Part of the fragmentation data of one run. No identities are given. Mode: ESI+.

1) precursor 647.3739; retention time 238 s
147.0489  16% | 147.0770  15% | 162.0559  15% | 177.0532  25% | 190.0477  13% | 191.0647  10% | 203.1052  10% | 207.0652  10% | 226.0649  10% | 229.1535  12% | 245.1633  41% | 246.1650  15% | 247.1274  11% | 261.1604  11% | 263.1328  17% | 273.1618  100% | 274.1676  12% | 299.2111  9%

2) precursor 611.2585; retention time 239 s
145.0280  7% | 146.0555  7% | 162.0514  6% | 177.0548  61% | 178.0592  9% | 185.0949  6% | 206.0998  9% | 207.0651  8% | 213.1223  16% | 217.1333  6% | 301.1062  100% | 302.1143  17% | 303.1155  7% | 329.1003  19% | 335.2307  6% | 478.2687  11% | 530.1848  5% | 609.2192  6%

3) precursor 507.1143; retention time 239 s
119.0893  7% | 120.0819  13% | 136.0613  8% | 146.0610  5% | 147.0445  13% | 173.0989  6% | 177.0570  12% | 202.1067  6% | 204.1031  8% | 210.1165  5% | 233.1462  6% | 243.0943  5% | 263.1562  6% | 268.0851  6% | 279.2151  8% | 315.0446  7% | 331.0846  100% | 332.0807  19%

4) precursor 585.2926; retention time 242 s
116.0723  4% | 120.0808  8% | 122.0588  7% | 126.0517  5% | 138.0516  10% | 144.1026  4% | 148.0385  5% | 166.0497  100% | 167.0553  11% | 181.0953  5% | 184.0729  6% | 213.1255  5% | 251.1387  7% | 277.1531  8% | 295.1648  17% | 296.1679  4% | 541.2703  6% | 585.2899  21%

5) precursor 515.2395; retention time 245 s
116.0697  6% | 145.0289  36% | 149.0637  5% | 162.0568  22% | 177.0545  100% | 178.0552  10% | 196.0376  6% | 204.1010  7% | 205.0879  7% | 208.0672  7% | 209.1356  5% | 229.1554  5% | 253.1600  8% | 254.2023  5% | 271.0576  44% | 304.1549  6% | 321.1801  10% | 339.1947  5%

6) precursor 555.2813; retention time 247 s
116.0687  13% | 120.0822  17% | 131.0875  10% | 136.0391  100% | 136.0715  10% | 146.0555  18% | 146.0908  13% | 147.0402  13% | 174.0498  15% | 175.1126  10% | 191.0647  9% | 200.1096  8% | 229.1547  10% | 265.1553  12% | 266.1853  9% | 267.1679  20% | 299.1672  10% | 511.2574  20%

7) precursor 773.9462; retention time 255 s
126.0236  7% | 207.0660  3% | 208.0618  5% | 319.2472  3% | 337.2520  5% | 355.2631  4% | 462.2679  20% | 463.2685  9% | 480.2783  100% | 481.2791  37% | 482.2823  8% | 498.2871  31% | 499.2930  10% | 516.3010  8%

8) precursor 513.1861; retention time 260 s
121.0996  5% | 126.0212  24% | 145.0291  25% | 161.1325  4% | 177.0549  100% | 178.0573  10% | 199.1500  11% | 208.0605  10% | 209.1314  9% | 211.1502  7% | 213.1665  15% | 225.1685  5% | 227.1422  11% | 229.1553  8% | 319.2480  8% | 335.2475  4% | 337.2535  16% | 462.2662  16%

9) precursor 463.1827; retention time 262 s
110.0720  10% | 116.0678  15% | 120.0795  16% | 133.0980  9% | 135.0452  10% | 135.1174  8% | 145.0269  23% | 172.1367  8% | 173.0952  7% | 177.0551  65% | 187.1434  8% | 199.1464  11% | 209.1303  7% | 248.1339  9% | 263.1384  6% | 265.1969  9% | 420.2913  6% | 463.1862  100%

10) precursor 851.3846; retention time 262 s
145.0283  6% | 177.0543  100% | 178.0587  12% | 190.0544  7% | 231.1586  4% | 235.1407  14% | 236.1465  5% | 261.1285  8% | 265.1538  77% | 266.1583  14% | 291.1371  7% | 411.1891  57% | 412.1941  11% | 441.2000  43% | 442.2076  11% | 462.2568  7% | 463.1856  14% | 485.1996  5%

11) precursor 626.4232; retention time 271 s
115.0881  32% | 177.0554  18% | 181.0441  19% | 185.1305  27% | 199.1818  15% | 209.0789  15% | 216.1344  32% | 227.1807  19% | 286.1710  22% | 298.2158  47% | 382.2433  15% | 383.3043  15% | 399.2576  14% | 442.2976  16% | 541.0082  20% | 623.0314  100% | 624.0411  57% | 626.4286  40%

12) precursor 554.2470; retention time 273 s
104.1060  7% | 139.0746  7% | 147.0446  6% | 177.0580  9% | 184.0760  9% | 196.1356  7% | 251.0974  6% | 264.2017  7% | 265.1604  5% | 285.1750  7% | 289.1288  6% | 326.1904  8% | 350.0787  6% | 462.2687  9% | 502.2484  6% | 536.2395  13% | 537.2465  6% | 554.2461  100%

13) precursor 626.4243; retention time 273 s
177.0545  17% | 185.1299  7% | 198.1280  6% | 204.1042  8% | 216.1310  14% | 227.1741  15% | 373.9644  8% | 415.9713  9% | 466.2330  10% | 479.0001  7% | 484.2358  10% | 513.3519  7% | 541.0090  21% | 542.0084  7% | 622.0312  11% | 623.0315  100% | 624.0362  51% | 626.4158  8%

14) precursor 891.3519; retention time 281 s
177.0535  90% | 178.0592  17% | 181.0486  27% | 207.0674  13% | 208.0683  18% | 235.1001  12% | 291.1333  100% | 292.1382  10% | 381.1310  11% | 382.1013  12% | 382.1409  10% | 387.1448  30% | 414.1265  12% | 417.1504  15% | 439.1833  26% | 565.2110  20% | 579.1862  24% | 697.2906  13%

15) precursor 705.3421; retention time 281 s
126.0219  7% | 162.0560  25% | 163.0599  4% | 173.1339  3% | 177.0569  3% | 190.0495  33% | 201.1284  3% | 208.0602  100% | 209.0618  8% | 263.1470  4% | 337.2521  8% | 355.2633  4% | 462.2676  7% | 464.2656  3% | 480.2726  14% | 498.3008  4%

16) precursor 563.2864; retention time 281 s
120.0792  11% | 145.0296  16% | 147.0497  11% | 167.0726  11% | 177.0549  100% | 178.0605  14% | 181.1385  9% | 188.0704  9% | 191.0668  7% | 192.1059  14% | 220.0923  10% | 221.0371  7% | 225.1576  26% | 249.1651  7% | 263.1353  11% | 301.1073  8% | 311.1803  12% | 388.3025  10%

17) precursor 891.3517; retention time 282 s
167.0728  11% | 177.0531  100% | 181.0494  27% | 207.0630  21% | 263.0862  13% | 291.1340  91% | 292.1336  13% | 381.1302  20% | 382.1442  13% | 387.1498  11% | 415.1319  13% | 439.1842  18% | 439.2148  13% | 565.2100  10% | 579.1791  21% | 580.1834  12% | 581.1970  11% | 874.3625  13%

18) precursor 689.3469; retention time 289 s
116.0721  5% | 120.0830  4% | 126.0232  21% | 146.0597  41% | 147.0673  5% | 161.1350  5% | 173.1348  7% | 174.0564  31% | 175.0593  5% | 177.0562  7% | 192.0662  100% | 193.0706  11% | 337.2494  10% | 355.2575  7% | 462.2652  22% | 464.2720  5% | 480.2836  14% | 481.2867  7%

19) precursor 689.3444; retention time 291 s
104.1074  15% | 126.0223  33% | 146.0601  48% | 147.1178  6% | 159.1186  6% | 174.0553  50% | 184.0727  22% | 185.0708  5% | 191.1230  5% | 192.0661  100% | 193.0673  16% | 208.0552  7% | 337.2489  5% | 338.2532  6% | 462.2639  24% | 463.2741  5% | 480.2791  21% | 511.3279  6%

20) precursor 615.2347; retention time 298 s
95.0845  7% | 105.0709  7% | 110.0740  9% | 131.0511  12% | 145.0239  9% | 165.0903  7% | 177.0523  100% | 213.1143  7% | 228.1421  7% | 245.0779  8% | 259.1466  7% | 281.1601  6% | 304.1000  6% | 316.1121  16% | 324.2372  7% | 422.1634  10% | 439.1813  8% | 468.2498  10%

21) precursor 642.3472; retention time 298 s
116.0717  6% | 123.0437  6% | 147.0464  6% | 149.0633  5% | 162.0563  6% | 177.0584  18% | 263.1385  5% | 277.2120  8% | 305.2136  49% | 306.2128  6% | 323.2145  7% | 407.2375  12% | 408.2367  6% | 417.1562  5% | 466.3171  100% | 467.3225  26% | 468.3234  6% | 642.3519  13%

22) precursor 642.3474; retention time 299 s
116.0726  4% | 123.0451  5% | 144.1027  5% | 175.0484  5% | 177.0516  9% | 201.0885  4% | 203.0677  5% | 263.0993  4% | 277.2126  4% | 305.2124  16% | 306.2188  11% | 323.2159  4% | 407.2461  19% | 415.3119  5% | 466.3162  100% | 467.3175  40% | 468.3180  6% | 642.3485  16%

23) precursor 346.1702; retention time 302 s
91.0556  7% | 95.0091  5% | 106.0621  5% | 109.0615  11% | 120.0723  5% | 123.0821  7% | 131.0889  5% | 132.0877  9% | 133.0995  8% | 151.0784  7% | 157.0971  5% | 160.0555  6% | 163.1217  5% | 179.1426  100% | 180.1467  24% | 208.0613  6% | 234.1211  5% | 255.0691  6%

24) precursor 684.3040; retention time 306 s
95.0835  11% | 126.0200  30% | 151.0759  100% | 165.0905  13% | 175.0769  17% | 191.1080  81% | 205.1238  11% | 208.0646  16% | 222.0819  13% | 234.0781  25% | 247.1034  19% | 290.1441  13% | 358.2049  57% | 359.2010  14% | 370.2063  14% | 383.2606  27% | 508.2725  80% | 509.2692  30%

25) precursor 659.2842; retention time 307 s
126.0214  8% | 133.0605  8% | 145.0275  11% | 151.0728  13% | 165.0896  30% | 177.0557  100% | 177.0904  10% | 178.0577  15% | 201.1150  9% | 207.0632  9% | 263.1381  21% | 265.1556  11% | 291.1308  12% | 325.1056  11% | 341.1186  8% | 427.3527  18% | 440.1880  11% | 483.3157  16%

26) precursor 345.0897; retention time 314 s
110.0764  5% | 112.0841  4% | 126.0183  5% | 126.0426  4% | 143.0831  6% | 146.0604  15% | 167.1569  4% | 172.1267  4% | 182.0402  6% | 182.0585  8% | 194.0547  7% | 195.0140  4% | 195.0712  8% | 200.0518  7% | 228.0178  12% | 228.0464  100% | 229.0236  5% | 229.0544  7%

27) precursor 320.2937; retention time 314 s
91.0543  100% | 92.0437  6% | 93.0620  4% | 106.0734  4% | 165.0656  4% | 173.0826  4% | 178.0447  5% | 204.1089  4% | 205.1077  5% | 208.9219  4% | 212.2326  5% | 228.2341  68% | 229.2345  8% | 230.2393  4% | 320.2895  17%

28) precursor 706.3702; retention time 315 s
126.0222  5% | 133.1027  5% | 147.0462  5% | 174.0547  12% | 192.0656  28% | 207.0638  4% | 208.0644  9% | 209.1351  5% | 227.1777  5% | 319.2422  19% | 337.2539  35% | 338.2543  11% | 361.2853  7% | 462.2680  100% | 463.2669  33% | 464.2665  12% | 653.3219  11% | 672.3320  4%

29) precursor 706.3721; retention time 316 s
107.0862  6% | 120.0820  5% | 126.0218  6% | 146.0587  17% | 147.1152  6% | 148.0008  10% | 174.0542  8% | 192.0662  35% | 319.2441  11% | 337.2514  41% | 338.2527  12% | 361.2876  7% | 379.2853  5% | 462.2661  100% | 463.2713  39% | 464.2733  12% | 654.3177  6% | 672.3314  6%

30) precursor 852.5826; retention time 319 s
229.1550  3% | 246.1500  3% | 344.2540  5% | 359.2340  3% | 361.2851  47% | 362.2880  11% | 365.3148  6% | 379.2948  100% | 380.2996  24% | 381.2985  4% | 383.3293  3%

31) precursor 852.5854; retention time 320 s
229.1525  3% | 290.2151  3% | 344.2572  5% | 359.2289  4% | 361.2855  53% | 362.2887  13% | 365.3190  5% | 379.2946  100% | 380.2976  24% | 381.3016  6%

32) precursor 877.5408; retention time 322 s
147.0462  4% | 169.0484  4% | 177.0534  10% | 178.0601  7% | 219.1034  3% | 221.0812  4% | 225.1478  4% | 241.1828  5% | 346.1577  3% | 361.2804  44% | 362.2872  15% | 365.3069  7% | 377.2757  4% | 379.2962  100% | 380.3000  29% | 381.2807  3% | 383.3183  5% | 566.2097  4%

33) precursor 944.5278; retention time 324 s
129.0546  9% | 147.0647  12% | 159.0266  12% | 163.0619  8% | 203.1811  13% | 217.1929  13% | 219.1728  9% | 247.2084  7% | 287.0793  10% | 309.1142  10% | 379.2932  7% | 405.3476  12% | 423.3591  60% | 424.3648  32% | 441.3727  100% | 442.3756  32% | 599.3943  14% | 617.4077  6%

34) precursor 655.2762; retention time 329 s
136.1203  8% | 141.0195  9% | 147.0424  9% | 159.0883  6% | 165.0881  23% | 173.1316  6% | 177.0560  8% | 199.1495  9% | 219.1744  5% | 229.2124  5% | 249.2224  5% | 411.3116  7% | 411.3564  6% | 461.2785  7% | 475.3319  5% | 479.2753  10% | 589.3903  5% | 655.2762  100%

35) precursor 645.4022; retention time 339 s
120.0774  5% | 151.1122  5% | 161.1343  8% | 165.0927  5% | 189.1644  10% | 203.1789  8% | 243.2124  5% | 263.1375  6% | 305.1374  5% | 343.1696  6% | 397.2938  8% | 397.3136  8% | 413.3037  5% | 415.3190  100% | 416.3305  22% | 470.3285  5% | 471.3097  8% | 473.3282  10%

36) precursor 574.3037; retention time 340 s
85.0274  12% | 110.0626  6% | 123.0430  63% | 124.0491  7% | 144.1021  10% | 147.0419  5% | 191.1052  5% | 213.1646  6% | 305.2480  15% | 315.2361  5% | 333.2418  78% | 334.2473  18% | 383.3281  6% | 435.2758  15% | 436.2804  5% | 494.3494  100% | 495.3512  33% | 496.3478  9%

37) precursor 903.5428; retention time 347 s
183.1477  4% | 211.1389  4% | 217.1376  3% | 339.1661  4% | 453.2625  3% | 589.2997  100% | 590.3033  39% | 591.3123  13%

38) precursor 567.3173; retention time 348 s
86.0966  4% | 116.0723  8% | 151.0754  20% | 177.0565  4% | 177.0909  4% | 191.1073  8% | 198.0907  53% | 199.0947  5% | 200.1009  4% | 205.1248  4% | 226.0869  100% | 227.0911  24% | 229.1459  5% | 247.1017  4% | 311.1744  6% | 321.1612  4% | 339.1655  12% | 340.1733  5%

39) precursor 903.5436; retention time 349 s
87.0993  4% | 177.0511  7% | 183.1491  13% | 209.0770  5% | 211.1482  7% | 217.1337  10% | 245.1313  3% | 246.1803  6% | 259.0168  4% | 264.1568  3% | 312.1931  4% | 359.2631  4% | 417.3407  6% | 496.2867  5% | 589.1730  5% | 589.2989  100% | 590.3079  29% | 591.3171  9%

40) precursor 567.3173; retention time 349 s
116.0738  12% | 119.0866  6% | 141.0174  7% | 146.0279  5% | 151.0757  8% | 163.0672  5% | 167.0721  23% | 175.1470  5% | 198.0546  7% | 198.0909  72% | 199.1005  11% | 226.0873  100% | 227.0920  19% | 229.1528  5% | 291.0805  5% | 311.1832  8% | 339.1757  14% | 407.2038  5%

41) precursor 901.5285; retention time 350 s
147.1133  12% | 177.0565  12% | 205.1384  6% | 207.0341  6% | 209.0797  19% | 217.1348  8% | 229.1562  7% | 245.1296  7% | 268.0249  6% | 340.1745  9% | 359.2683  6% | 452.2464  11% | 481.2982  7% | 527.2100  12% | 528.2094  12% | 567.3209  14% | 589.2968  100% | 590.3002  18%

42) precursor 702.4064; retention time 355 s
116.0714  8% | 158.1155  4% | 229.1535  10% | 287.1739  9% | 288.1806  3% | 333.1160  4% | 333.1807  100% | 334.1848  21% | 361.1794  4% | 444.2360  3% | 446.2669  3% | 447.2717  3% | 474.2584  8% | 699.3658  3%

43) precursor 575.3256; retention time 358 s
116.0719  7% | 124.1118  5% | 158.0953  10% | 199.0284  6% | 203.1149  5% | 206.1030  10% | 217.0611  7% | 229.1492  12% | 271.1805  100% | 272.1767  9% | 299.1755  44% | 300.1782  13% | 319.1846  30% | 320.1817  6% | 347.1837  6% | 399.2475  21% | 400.2585  8% | 412.2654  6%

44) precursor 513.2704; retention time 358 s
123.0441  100% | 124.0449  6% | 135.1192  6% | 137.0623  8% | 141.0194  8% | 147.0447  26% | 161.0589  11% | 163.0782  9% | 177.0903  6% | 189.0550  6% | 277.1338  6% | 277.2173  17% | 301.2168  6% | 305.2137  58% | 306.2159  12% | 319.2587  9% | 329.2042  7% | 340.2626  8%

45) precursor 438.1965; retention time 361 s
85.0283  18% | 123.0436  18% | 130.0906  22% | 135.1132  21% | 137.1347  30% | 145.0300  25% | 177.0532  45% | 177.1273  18% | 297.1006  20% | 423.2607  24% | 438.2008  100%

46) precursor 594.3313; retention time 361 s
141.0180  17% | 149.1332  11% | 151.0767  100% | 152.0774  8% | 165.0903  6% | 175.0741  15% | 177.0930  7% | 189.0907  6% | 191.1084  51% | 192.1082  10% | 203.1808  8% | 205.1218  18% | 217.0841  12% | 247.0965  8% | 263.2030  15% | 291.0842  7% | 337.2696  9% | 383.2582  9%

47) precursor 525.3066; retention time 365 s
116.0706  3% | 184.0757  100% | 185.0786  17% | 269.1639  33% | 270.1672  6% | 297.1586  10% | 298.1630  4%

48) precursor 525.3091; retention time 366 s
84.0778  3% | 96.0640  3% | 161.1322  5% | 184.0758  100% | 185.0804  24% | 227.0855  3% | 263.1234  4% | 269.1624  21% | 270.1617  4% | 286.1627  3% | 297.1595  3% | 298.1609  5% | 327.1812  3%

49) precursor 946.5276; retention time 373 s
229.1532  53% | 263.1392  94% | 315.1722  46% | 412.2241  67% | 428.2553  46% | 456.2478  35% | 462.2397  77% | 525.3063  69% | 541.3363  37% | 569.3342  78% | 570.3366  28% | 577.3019  86% | 578.3058  39% | 640.3732  45% | 716.4019  100% | 717.4086  46% | 831.4651  77% | 832.4647  37%

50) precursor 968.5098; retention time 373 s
133.0638  8% | 148.0574  4% | 165.0876  5% | 197.1941  4% | 269.2364  5% | 294.1937  4% | 398.1953  4% | 400.2693  4% | 524.3047  4% | 595.2767  7% | 621.3769  4% | 707.3755  4% | 822.5504  3% | 845.3372  4% | 923.4327  3% | 924.4706  4% | 925.4903  4% | 968.5078  100%

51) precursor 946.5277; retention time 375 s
229.1522  46% | 263.1378  92% | 264.1402  29% | 315.1671  65% | 412.2211  66% | 456.2523  35% | 462.2388  79% | 463.2377  27% | 525.3033  50% | 541.3337  43% | 569.3296  100% | 577.3066  77% | 578.3094  34% | 603.3091  41% | 716.4048  87% | 717.4050  33% | 831.4620  75% | 832.4709  40%

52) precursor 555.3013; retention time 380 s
91.0562  17% | 98.9846  10% | 123.0448  100% | 137.0592  10% | 141.0190  15% | 147.0479  34% | 149.0603  13% | 155.0097  10% | 163.0760  21% | 213.1547  10% | 227.1693  10% | 233.0798  22% | 277.0678  11% | 333.2810  18% | 345.2781  13% | 361.2730  70% | 362.2730  29% | 385.2717  14%

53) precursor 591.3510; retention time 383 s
116.0683  9% | 123.1196  11% | 125.0956  10% | 130.0884  7% | 157.1015  8% | 163.0753  8% | 188.1453  43% | 189.1262  7% | 203.0670  10% | 222.1282  66% | 229.1552  11% | 250.1310  9% | 335.2120  100% | 336.2150  29% | 337.2245  8% | 363.2061  41% | 364.2115  12% | 394.3136  8%

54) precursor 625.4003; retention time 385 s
151.0755  15% | 165.0919  5% | 175.0790  6% | 215.1798  4% | 217.0848  4% | 227.1804  3% | 247.1012  4% | 331.9635  3% | 393.9774  3% | 413.3381  7% | 413.9745  3% | 477.9909  9% | 540.0040  13% | 541.0173  5% | 558.0189  6% | 621.9555  5% | 622.0290  100% | 623.0317  30%

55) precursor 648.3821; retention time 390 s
95.0831  4% | 147.1155  3% | 152.0800  4% | 199.0198  4% | 205.1272  3% | 255.1770  3% | 279.2352  4% | 471.3440  100% | 472.3496  32% | 473.3505  11% | 648.3892  5%

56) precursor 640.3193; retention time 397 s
151.0766  3% | 165.0904  19% | 167.0692  5% | 199.0249  8% | 313.2149  4% | 463.2820  100% | 464.2908  29% | 465.2939  5% | 466.2943  5%

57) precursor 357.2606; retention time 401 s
85.0163  6% | 85.0304  7% | 91.0541  16% | 101.0927  5% | 151.1527  5% | 184.2002  6% | 186.2219  30% | 198.1874  14% | 214.1816  11% | 216.1948  33% | 268.3009  7% | 345.1315  6% | 357.2610  100%

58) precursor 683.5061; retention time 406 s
104.0488  1% | 123.1175  1% | 138.1345  1% | 195.1078  1% | 203.1089  1% | 214.1523  1% | 237.1002  1% | 261.2198  1% | 280.2327  2% | 316.8828  1% | 330.2711  1% | 334.1891  1% | 393.2628  1% | 439.2400  1% | 485.2634  1% | 622.0330  1% | 681.5060  1% | 683.5059  100%

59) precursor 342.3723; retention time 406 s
135.1168  2% | 145.0181  2% | 147.1277  2% | 167.0822  5% | 178.0759  2% | 184.2039  8% | 185.2090  2% | 186.2211  32% | 187.2227  7% | 195.0796  3% | 200.2008  3% | 202.2183  18% | 203.1979  2% | 203.2201  5% | 205.0710  3% | 210.9754  2% | 223.0786  2% | 342.3728  100%

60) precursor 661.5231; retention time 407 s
109.1061  5% | 135.1173  8% | 157.1210  4% | 173.1348  4% | 206.0887  4% | 217.0300  4% | 243.2096  17% | 261.2251  16% | 262.2219  6% | 279.2325  100% | 280.2366  20% | 297.2370  15% | 329.2713  4% | 393.2619  5% | 483.3338  4% | 483.3780  6% | 485.3617  10% | 486.3588  6%

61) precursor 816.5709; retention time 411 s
104.1063  49% | 177.0519  4% | 184.0768  3% | 485.2079  4% | 485.2648  45% | 486.2706  6% | 518.3099  3% | 544.2767  5% | 544.3376  100% | 545.3444  22%

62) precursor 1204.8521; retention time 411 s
104.1059  6% | 485.2618  4% | 522.3552  17% | 544.2853  11% | 544.3370  100% | 545.3400  42% | 546.3434  4% | 644.2507  3%

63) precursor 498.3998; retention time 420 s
89.0576  13% | 104.1058  48% | 105.1116  8% | 111.0744  4% | 125.0017  8% | 125.0621  8% | 133.0826  11% | 176.1527  5% | 177.1123  18% | 178.1203  7% | 184.0741  100% | 185.0738  6% | 186.0748  4% | 192.0681  5% | 195.1168  5% | 241.1689  5% | 313.2860  8% | 478.3293  6%

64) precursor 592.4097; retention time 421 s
148.0043  24% | 154.0861  16% | 183.1473  16% | 199.0197  28% | 211.0577  18% | 232.1702  16% | 249.1106  20% | 253.1864  16% | 318.2947  17% | 378.1716  18% | 379.2996  21% | 387.3213  16% | 390.2322  18% | 415.3210  37% | 415.3564  21% | 416.3243  52% | 426.2657  21% | 592.4120  100%

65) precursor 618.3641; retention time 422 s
151.0743  100% | 161.1351  24% | 175.0785  42% | 191.1056  29% | 201.1601  15% | 203.1765  16% | 205.1217  27% | 217.0880  26% | 349.2302  22% | 371.9715  18% | 393.9668  28% | 415.9691  23% | 416.9635  17% | 455.9876  23% | 475.9934  22% | 477.9877  84% | 540.0065  76% | 558.0215  29%

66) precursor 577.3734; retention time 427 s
137.0600  100% | 138.0669  8% | 141.0188  12% | 147.0827  6% | 151.0730  8% | 161.0598  32% | 163.0741  11% | 177.0900  56% | 191.1066  29% | 201.0601  5% | 203.0697  21% | 233.0800  23% | 259.0595  8% | 277.0678  9% | 280.0882  6% | 301.1358  6% | 385.3457  5% | 466.3402  10%

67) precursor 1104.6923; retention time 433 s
199.1491  3% | 341.2916  16% | 342.3003  7% | 421.2742  6% | 422.2457  3% | 464.3126  19% | 465.3295  5% | 482.3249  100% | 483.3248  36% | 484.3275  4% | 504.3124  3% | 537.3595  3% | 555.3432  3% | 626.2365  3%

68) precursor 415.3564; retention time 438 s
123.0784  7% | 135.0809  3% | 151.0754  100% | 152.0795  14% | 163.1161  4% | 176.0849  4% | 177.0905  6% | 191.1051  32% | 192.1048  3%

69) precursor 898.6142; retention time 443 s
104.1064  38% | 487.2790  21% | 488.2824  8% | 546.2321  3% | 546.2736  4% | 546.3521  100% | 547.3525  32% | 548.3633  6%

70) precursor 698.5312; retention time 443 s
183.1504  3% | 194.0958  3% | 346.2708  100% | 347.2188  35% | 347.2718  18% | 348.2203  3% | 348.2704  3% | 349.2360  9% | 375.2510  36% | 376.2529  8%

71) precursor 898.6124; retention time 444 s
104.1071  25% | 178.0992  4% | 184.0739  3% | 211.1408  3% | 301.1065  3% | 341.2153  4% | 352.2464  4% | 405.2067  3% | 487.2776  22% | 488.2800  9% | 489.3163  4% | 546.2903  7% | 546.3547  100% | 547.3616  25% | 548.3679  4% | 621.8309  4% | 668.3352  4%

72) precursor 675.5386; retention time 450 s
95.0837  5% | 109.1005  8% | 121.1002  3% | 133.1069  3% | 147.1133  4% | 179.1415  5% | 195.1342  4% | 223.1696  4% | 223.2018  4% | 243.2141  7% | 261.2210  12% | 279.2318  100% | 280.2354  23% | 297.2433  22% | 298.2490  6% | 311.2656  5% | 329.2687  14% | 330.2754  3%

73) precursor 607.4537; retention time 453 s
141.0191  3% | 151.0765  5% | 165.0909  100% | 166.0949  12% | 175.0775  5% | 184.0714  3% | 191.1083  4% | 205.1195  7% | 293.2067  6% | 337.2350  41% | 338.2401  8% | 607.4579  57%

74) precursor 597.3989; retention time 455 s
123.0456  100% | 124.0492  6% | 137.0568  6% | 147.0434  17% | 147.0929  6% | 159.0779  8% | 159.1150  6% | 161.0577  10% | 161.1306  8% | 187.0216  6% | 201.1626  11% | 263.2002  8% | 277.2225  10% | 292.1338  7% | 293.2365  6% | 403.3578  44% | 404.3671  12% | 469.3771  7%

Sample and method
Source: Mus musculus
Acquired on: maXis
Study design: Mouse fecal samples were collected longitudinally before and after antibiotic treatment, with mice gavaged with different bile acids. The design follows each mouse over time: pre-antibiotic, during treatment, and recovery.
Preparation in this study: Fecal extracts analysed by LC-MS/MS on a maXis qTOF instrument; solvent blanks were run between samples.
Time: 24 hours
Material: feces
Method: maXis qTOF, LC-MS/MS
Treatment: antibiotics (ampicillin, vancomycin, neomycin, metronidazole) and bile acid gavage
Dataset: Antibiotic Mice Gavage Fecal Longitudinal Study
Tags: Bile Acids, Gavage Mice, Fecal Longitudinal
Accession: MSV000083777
